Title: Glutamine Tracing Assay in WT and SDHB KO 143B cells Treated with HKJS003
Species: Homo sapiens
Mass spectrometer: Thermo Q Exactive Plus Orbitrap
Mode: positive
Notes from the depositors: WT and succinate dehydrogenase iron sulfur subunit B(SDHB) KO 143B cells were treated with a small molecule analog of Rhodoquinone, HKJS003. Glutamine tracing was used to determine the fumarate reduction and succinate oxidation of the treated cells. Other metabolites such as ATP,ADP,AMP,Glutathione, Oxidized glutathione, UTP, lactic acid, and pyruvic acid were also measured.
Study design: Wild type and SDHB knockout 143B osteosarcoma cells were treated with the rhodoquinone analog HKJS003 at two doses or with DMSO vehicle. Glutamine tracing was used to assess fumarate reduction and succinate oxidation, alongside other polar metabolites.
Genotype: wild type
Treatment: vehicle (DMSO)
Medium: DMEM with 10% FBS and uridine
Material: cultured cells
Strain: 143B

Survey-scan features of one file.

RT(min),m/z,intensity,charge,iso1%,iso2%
8.04,530.692,1.3e5,-,-,-
8.04,543.672,1.2e5,-,-,-
8.07,523.199,3.7e5,-,-,-
8.07,658.742,2.6e5,-,-,-
8.07,140.011,2.0e5,-,-,-
8.07,98.983,1.7e5,-,-,-
8.07,131.082,1.6e5,-,-,-
8.07,534.688,1.2e5,-,-,-
8.09,132.084,3.4e5,-,-,-
8.09,142.086,2.8e5,-,-,-
8.09,139.018,2.5e5,-,-,-
8.09,71.073,2.5e5,-,-,-
8.09,132.087,1.9e5,-,-,-
8.11,98.984,3.0e5,-,-,-
8.11,166.026,2.9e5,-,-,-
8.14,469.198,3.5e5,-,-,-
8.14,96.045,2.2e5,-,-,-
8.23,73.790,1.5e5,-,-,-
8.26,251.034,3.1e5,-,-,-
8.26,151.084,2.8e5,-,-,-
8.26,85.076,1.4e5,-,-,-
8.28,217.083,3.6e5,-,-,-
8.28,363.087,3.6e5,-,-,-
8.28,134.064,2.8e5,-,-,-
8.28,529.132,2.1e5,-,-,-
8.30,176.093,3.6e5,-,-,-
8.30,112.071,3.1e5,-,-,-
8.30,73.790,2.7e5,-,-,-
8.30,100.030,2.4e5,-,-,-
8.33,126.025,2.4e5,-,-,-
8.33,106.082,2.2e5,-,-,-
8.33,78.035,1.2e5,-,-,-
8.35,89.069,1.8e5,-,-,-
8.40,244.166,3.5e5,-,-,-
8.40,686.099,3.1e5,-,-,-
8.40,365.175,2.3e5,-,-,-
8.40,416.374,1.7e5,-,-,-
8.40,190.119,1.6e5,-,-,-
8.40,301.071,1.3e5,-,-,-
8.40,372.319,9.4e4,-,-,-
8.42,169.986,3.5e5,-,-,-
8.42,232.065,1.4e5,-,-,-
8.42,99.056,1.2e5,-,-,-
8.44,365.105,3.3e5,-,-,-
8.44,191.068,3.1e5,-,-,-
8.44,212.053,3.0e5,-,-,-
8.44,175.066,2.8e5,-,-,-
8.44,217.070,2.8e5,-,-,-
8.44,329.149,2.4e5,-,-,-
8.44,172.060,2.2e5,-,-,-
8.44,128.071,1.4e5,-,-,-
8.44,241.143,1.1e5,-,-,-
8.44,158.118,1.1e5,-,-,-
8.47,218.067,2.2e5,-,-,-
8.47,178.059,2.1e5,-,-,-
8.47,156.991,1.9e5,-,-,-
8.47,194.078,1.5e5,-,-,-
8.47,193.081,1.4e5,-,-,-
8.47,329.193,1.2e5,-,-,-
8.47,111.044,7.7e4,-,-,-
8.49,97.992,1.3e5,-,-,-
8.49,158.986,8.3e4,-,-,-
8.49,286.238,8.3e4,-,-,-
8.49,301.187,7.6e4,-,-,-
8.52,246.181,3.7e5,-,-,-
8.52,267.098,2.3e5,-,-,-
8.52,225.173,1.7e5,-,-,-
8.52,120.045,1.5e5,-,-,-
8.52,204.134,1.4e5,-,-,-
8.52,298.957,1.2e5,-,-,-
8.52,199.015,8.9e4,-,-,-
8.52,345.127,7.8e4,-,-,-
8.52,323.145,7.3e4,-,-,-
8.52,184.170,7.3e4,-,-,-
8.52,111.057,6.2e4,-,-,-
8.52,186.113,6.0e4,-,-,-
8.52,155.118,5.9e4,-,-,-
8.54,124.041,1.3e5,-,-,-
8.54,288.075,8.2e4,-,-,-
8.54,131.082,8.0e4,-,-,-
8.54,192.138,6.1e4,-,-,-
8.54,81.070,5.4e4,-,-,-
8.54,188.128,4.7e4,-,-,-
8.56,331.077,3.4e5,-,-,-
8.56,276.156,1.1e5,-,-,-
8.56,183.149,1.0e5,-,-,-
8.56,192.175,4.2e4,-,-,-
8.59,103.053,2.4e5,-,-,-
8.59,157.074,2.1e5,-,-,-
8.59,155.081,2.0e5,-,-,-
8.59,637.157,1.5e5,-,-,-
8.59,91.071,1.4e5,-,-,-
8.59,76.022,1.4e5,-,-,-
8.59,72.045,1.3e5,-,-,-
8.59,643.173,1.3e5,-,-,-
8.59,524.196,1.2e5,-,-,-
8.59,758.221,1.1e5,-,-,-
8.59,74.093,6.8e4,-,-,-
8.59,158.150,5.0e4,-,-,-
8.61,621.190,2.9e5,-,-,-
